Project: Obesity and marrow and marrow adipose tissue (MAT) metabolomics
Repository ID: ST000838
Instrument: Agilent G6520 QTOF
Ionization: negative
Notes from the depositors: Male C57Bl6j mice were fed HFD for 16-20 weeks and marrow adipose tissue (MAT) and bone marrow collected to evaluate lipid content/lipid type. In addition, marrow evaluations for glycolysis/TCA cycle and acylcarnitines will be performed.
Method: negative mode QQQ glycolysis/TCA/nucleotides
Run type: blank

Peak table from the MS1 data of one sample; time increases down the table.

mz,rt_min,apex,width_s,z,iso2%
517.276,31.60,3.9e2,9,-,-
309.103,31.60,3.3e2,9,-,-
173.959,31.62,8.0e2,8,-,-
259.921,31.62,5.1e2,11,-,-
208.073,31.65,4.3e2,23,-,-
168.988,31.67,5.5e2,11,-,-
501.274,31.68,4.6e2,11,-,-
248.045,31.70,5.3e2,12,-,-
352.856,31.70,5.1e2,7,-,-
330.981,31.70,4.6e2,6,-,-
347.093,31.70,3.4e2,9,-,-
330.917,31.72,6.9e2,6,-,-
338.900,31.72,3.6e2,12,-,-
249.113,31.73,7.6e2,13,-,-
164.836,31.73,7.5e2,6,-,-
365.891,31.73,6.7e2,23,-,-
227.202,31.73,6.1e2,80,-,-
412.827,31.73,4.1e2,9,-,-
211.935,31.73,3.2e2,10,-,-
348.875,31.75,5.2e2,23,-,-
253.022,31.75,5.2e2,12,-,-
335.903,31.75,5.1e2,44,-,-
513.292,31.75,5.0e2,21,-,-
515.281,31.75,4.6e2,10,-,-
430.972,31.75,4.6e2,21,-,-
259.924,31.75,4.3e2,7,-,-
529.290,31.75,4.2e2,6,-,-
472.249,31.75,3.9e2,5,-,-
367.885,31.75,3.2e2,16,-,-
330.976,31.77,6.4e2,13,-,-
280.984,31.77,4.2e2,20,-,-
325.180,31.78,6.2e2,12,-,-
402.994,31.78,5.5e2,10,-,-
180.990,31.78,3.9e2,8,-,-
337.900,31.82,5.5e2,37,-,-
380.975,31.83,4.5e2,5,-,-
444.235,31.85,4.8e2,10,-,-
257.927,31.87,6.9e2,18,-,-
463.273,31.87,4.7e2,13,-,-
313.909,31.87,3.2e2,15,-,-
503.272,31.88,7.6e2,22,-,-
253.219,31.88,7.2e2,81,-,-
241.217,31.88,5.4e2,43,-,-
445.234,31.88,3.3e2,8,-,-
294.891,31.90,6.7e2,13,-,-
130.993,31.90,4.5e2,13,-,-
332.918,31.90,3.2e2,10,-,-
253.019,31.92,4.0e2,5,-,-
341.032,31.93,4.1e2,36,-,-
293.182,31.93,3.4e2,15,-,-
345.090,31.95,7.9e2,42,-,-
199.805,31.95,6.6e2,67,-,-
248.045,31.95,6.1e2,11,-,-
119.031,31.95,5.9e2,17,-,-
402.998,31.95,4.9e2,34,-,-
529.294,31.95,4.5e2,10,-,-
130.088,31.95,4.5e2,12,-,-
211.932,31.95,3.5e2,13,-,-
311.907,31.97,7.2e2,15,-,-
352.860,31.97,5.8e2,21,-,-
290.910,31.98,5.1e2,7,-,-
486.250,31.98,3.8e2,10,-,-
249.112,32.00,8.1e2,11,-,-
330.920,32.00,7.1e2,16,-,-
314.907,32.00,6.8e2,59,-,-
585.346,32.00,4.2e2,16,-,-
177.039,32.00,3.8e2,10,-,-
293.892,32.01,5.6e2,49,-,-
442.867,32.01,5.5e2,8,-,-
330.980,32.01,4.7e2,8,-,-
517.281,32.01,3.3e2,14,-,-
472.245,32.03,4.9e2,14,-,-
430.980,32.03,4.3e2,11,-,-
272.884,32.05,6.3e2,14,-,-
116.071,32.06,7.0e2,7,-,-
257.930,32.06,6.8e2,46,-,-
198.952,32.06,4.9e2,10,-,-
515.274,32.06,4.6e2,5,-,-
212.929,32.06,4.6e2,5,-,-
462.265,32.06,4.1e2,7,-,-
356.996,32.06,3.9e2,26,-,-
474.844,32.06,3.8e2,18,-,-
274.057,32.10,6.2e2,7,-,-
352.858,32.10,5.5e2,11,-,-
116.074,32.10,4.8e2,12,-,-
388.137,32.10,4.0e2,8,-,-
291.093,32.11,4.8e2,11,-,-
277.142,32.13,3.7e2,12,-,-
211.933,32.13,3.4e2,9,-,-
503.276,32.15,7.4e2,50,-,-
272.889,32.15,6.8e2,14,-,-
136.892,32.15,4.9e2,63,-,-
463.269,32.15,4.4e2,30,-,-
313.910,32.15,4.2e2,8,-,-
198.956,32.16,6.2e2,85,-,-
332.916,32.16,4.7e2,14,-,-
250.980,32.16,3.9e2,9,-,-
275.107,32.16,3.8e2,13,-,-
174.956,32.18,6.9e2,51,-,-
380.976,32.18,4.9e2,29,-,-
